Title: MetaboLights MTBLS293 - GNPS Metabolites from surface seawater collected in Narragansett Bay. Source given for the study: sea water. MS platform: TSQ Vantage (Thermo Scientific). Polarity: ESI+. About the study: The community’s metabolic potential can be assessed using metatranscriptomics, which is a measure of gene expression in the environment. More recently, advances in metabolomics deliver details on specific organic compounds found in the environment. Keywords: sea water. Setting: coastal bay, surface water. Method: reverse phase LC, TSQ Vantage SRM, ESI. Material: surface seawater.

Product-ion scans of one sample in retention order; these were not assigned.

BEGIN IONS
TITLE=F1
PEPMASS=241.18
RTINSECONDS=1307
102.08 5
112.95 4
163.03 4
167.32 5
177.09 4
179.23 4
182.83 5
195.30 6
199.16 4
200.29 5
205.27 5
220.17 6
223.14 80
241.18 100
END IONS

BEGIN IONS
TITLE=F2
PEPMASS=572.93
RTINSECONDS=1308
316.97 21
317.84 9
318.91 100
345.27 8
346.34 8
459.32 7
490.33 5
509.13 8
526.54 5
527.30 10
528.87 6
536.43 5
554.48 27
555.19 15
END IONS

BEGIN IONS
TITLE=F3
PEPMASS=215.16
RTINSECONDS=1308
82.96 10
104.94 9
120.95 12
154.95 29
156.97 7
173.04 43
173.88 88
183.09 48
187.05 18
197.14 39
197.92 16
200.16 8
203.30 12
215.08 100
END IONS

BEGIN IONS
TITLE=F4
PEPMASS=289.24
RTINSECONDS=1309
108.99 12
144.97 26
148.00 12
159.01 31
203.07 100
215.28 15
220.84 55
229.08 14
243.19 21
247.81 56
261.23 10
271.09 88
271.88 10
289.40 30
END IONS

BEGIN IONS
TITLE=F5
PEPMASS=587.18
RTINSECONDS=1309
229.15 8
264.87 21
287.28 100
357.11 28
361.01 86
405.42 9
431.47 13
486.48 10
515.48 16
527.12 44
528.25 11
552.24 8
569.10 32
570.23 14
END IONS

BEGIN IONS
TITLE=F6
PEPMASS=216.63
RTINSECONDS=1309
110.06 13
128.08 8
134.18 11
161.13 13
170.07 11
171.30 17
174.96 48
176.09 39
184.27 8
185.08 9
187.99 12
197.99 100
198.55 12
199.15 39
END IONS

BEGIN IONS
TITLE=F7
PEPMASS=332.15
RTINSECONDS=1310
143.84 15
149.00 13
214.94 9
240.31 13
248.20 9
250.22 18
281.99 14
290.52 21
291.11 10
300.37 23
309.63 13
314.19 63
315.12 31
332.38 100
END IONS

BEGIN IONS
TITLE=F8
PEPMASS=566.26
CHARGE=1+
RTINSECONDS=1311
213.31 7
231.17 13
249.24 2
305.26 8
323.32 12
382.97 2
453.98 2
456.80 3
520.13 8
531.16 100
535.32 3
548.66 6
549.30 22
556.86 5
END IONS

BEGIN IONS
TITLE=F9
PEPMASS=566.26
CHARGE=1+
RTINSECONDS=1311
215.21 8
232.29 14
291.38 6
306.07 6
323.32 22
324.10 22
397.28 9
443.33 8
481.39 6
521.15 18
531.62 15
532.34 100
549.32 26
550.06 25
END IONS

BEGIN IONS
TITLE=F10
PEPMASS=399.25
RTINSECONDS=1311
128.95 4
173.08 17
228.68 4
229.18 5
243.32 5
245.22 4
255.07 5
322.26 10
353.08 13
363.14 7
381.21 100
382.00 4
389.75 6
399.37 5
END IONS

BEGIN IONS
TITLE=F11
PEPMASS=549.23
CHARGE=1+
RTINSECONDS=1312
213.23 12
214.06 9
231.15 13
232.19 14
305.30 7
306.21 4
308.20 4
323.16 35
324.22 38
356.05 5
403.20 5
494.58 4
531.20 56
532.26 100
END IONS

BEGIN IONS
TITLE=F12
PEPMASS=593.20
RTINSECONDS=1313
233.72 44
270.65 18
271.22 48
345.05 100
485.32 16
490.05 17
508.21 37
525.33 16
544.25 16
557.07 19
557.92 19
561.03 61
575.32 59
593.42 15
END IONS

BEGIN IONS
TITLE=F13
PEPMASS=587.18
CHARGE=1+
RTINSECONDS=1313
246.98 10
264.96 23
267.01 7
287.10 100
287.95 19
361.03 54
362.05 13
403.25 10
527.12 28
528.21 28
550.00 8
569.22 32
570.21 26
578.64 7
END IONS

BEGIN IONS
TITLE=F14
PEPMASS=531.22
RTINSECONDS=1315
171.23 18
203.20 25
213.23 100
231.30 66
273.06 11
395.48 11
397.31 20
409.20 12
439.18 14
443.49 12
485.39 17
490.02 16
495.24 13
513.43 14
END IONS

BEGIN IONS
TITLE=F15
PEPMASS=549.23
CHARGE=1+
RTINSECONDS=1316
213.20 18
231.23 20
305.30 4
323.21 40
394.97 2
505.30 2
513.41 2
531.11 100
END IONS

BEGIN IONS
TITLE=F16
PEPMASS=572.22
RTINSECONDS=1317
263.82 5
285.64 9
316.98 32
318.04 22
318.80 40
345.19 79
346.28 38
364.07 6
473.33 5
473.98 7
513.61 5
526.13 11
553.20 91
554.19 100
END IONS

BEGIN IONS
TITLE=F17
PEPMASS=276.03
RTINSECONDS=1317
170.19 32
200.94 8
231.97 19
234.80 100
238.84 10
244.34 17
247.89 26
252.75 10
255.31 37
257.22 27
261.31 10
263.76 12
266.49 10
276.20 32
END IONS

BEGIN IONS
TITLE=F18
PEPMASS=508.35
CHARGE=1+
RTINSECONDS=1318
260.24 12
311.58 9
329.10 29
336.99 6
343.92 10
368.29 6
372.45 19
403.53 5
450.11 5
467.12 5
473.17 52
490.46 100
491.12 32
499.79 6
END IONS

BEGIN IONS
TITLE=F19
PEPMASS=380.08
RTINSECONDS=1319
118.95 3
167.92 100
213.03 98
298.54 5
334.89 3
338.93 6
344.40 3
345.28 5
347.14 3
357.22 5
361.28 5
362.23 8
380.28 35
END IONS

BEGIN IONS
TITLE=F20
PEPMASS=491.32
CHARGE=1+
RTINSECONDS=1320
167.21 11
221.20 31
341.28 11
355.12 17
371.21 12
373.12 9
398.90 34
431.41 15
438.25 16
455.24 28
459.03 11
472.76 100
473.37 45
491.55 24
END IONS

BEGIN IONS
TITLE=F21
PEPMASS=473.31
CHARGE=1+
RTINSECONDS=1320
201.10 13
219.12 7
237.24 14
243.29 5
311.21 100
327.19 6
345.28 14
363.30 6
381.07 5
401.20 8
419.30 40
431.38 8
437.27 35
455.12 66
END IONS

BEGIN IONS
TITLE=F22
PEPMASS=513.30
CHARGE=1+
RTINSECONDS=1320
202.95 100
218.85 34
337.37 14
346.41 25
351.55 35
377.49 25
384.79 61
432.26 30
459.59 18
471.74 17
477.02 36
494.62 81
495.29 14
513.22 90
END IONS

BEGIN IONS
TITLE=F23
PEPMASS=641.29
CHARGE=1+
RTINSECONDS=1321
359.41 21
408.87 13
413.35 94
425.20 20
459.29 21
486.95 56
491.10 32
523.53 14
539.01 40
581.14 38
583.07 34
602.95 29
622.30 52
623.24 100
END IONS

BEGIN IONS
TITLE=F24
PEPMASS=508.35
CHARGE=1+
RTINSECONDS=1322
264.76 15
314.24 19
329.41 17
330.10 55
399.76 13
416.06 12
440.46 25
463.23 12
465.75 15
473.20 22
474.32 74
480.53 25
491.15 46
492.03 100
END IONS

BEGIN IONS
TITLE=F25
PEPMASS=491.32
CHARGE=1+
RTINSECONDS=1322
165.20 26
212.98 25
220.94 48
295.33 27
313.20 20
318.96 59
371.37 26
379.31 100
414.99 46
429.22 12
445.88 22
465.10 31
474.28 28
475.39 13
END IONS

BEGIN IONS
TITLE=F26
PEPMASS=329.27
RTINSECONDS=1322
103.05 3
120.97 5
122.96 3
149.12 5
157.15 3
163.02 3
219.19 31
237.16 100
255.26 39
279.28 3
293.30 3
311.16 79
312.29 4
329.35 7
END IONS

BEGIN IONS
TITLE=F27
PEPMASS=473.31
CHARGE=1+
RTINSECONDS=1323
219.32 6
237.21 9
238.26 6
311.29 100
312.24 27
327.17 13
345.29 16
346.25 6
419.26 33
420.30 11
437.20 24
438.30 9
455.25 45
456.37 21
END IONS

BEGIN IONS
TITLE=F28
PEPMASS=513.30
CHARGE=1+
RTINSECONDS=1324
162.99 53
185.26 100
259.02 69
268.89 41
305.89 34
351.34 49
352.09 39
369.45 41
409.16 38
432.42 46
434.27 56
454.97 61
497.18 39
504.65 75
END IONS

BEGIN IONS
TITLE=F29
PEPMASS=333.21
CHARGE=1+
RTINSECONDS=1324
147.26 12
159.13 13
167.11 12
185.14 9
213.23 13
231.06 8
249.08 28
251.09 37
261.20 24
265.34 10
279.32 23
297.18 41
315.23 100
333.23 33
END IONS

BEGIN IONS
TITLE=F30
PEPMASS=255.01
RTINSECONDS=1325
87.87 100
94.94 7
109.08 6
130.17 17
156.08 6
197.04 37
198.17 57
199.09 24
205.06 6
213.15 9
219.18 11
233.97 20
237.08 40
238.19 6
END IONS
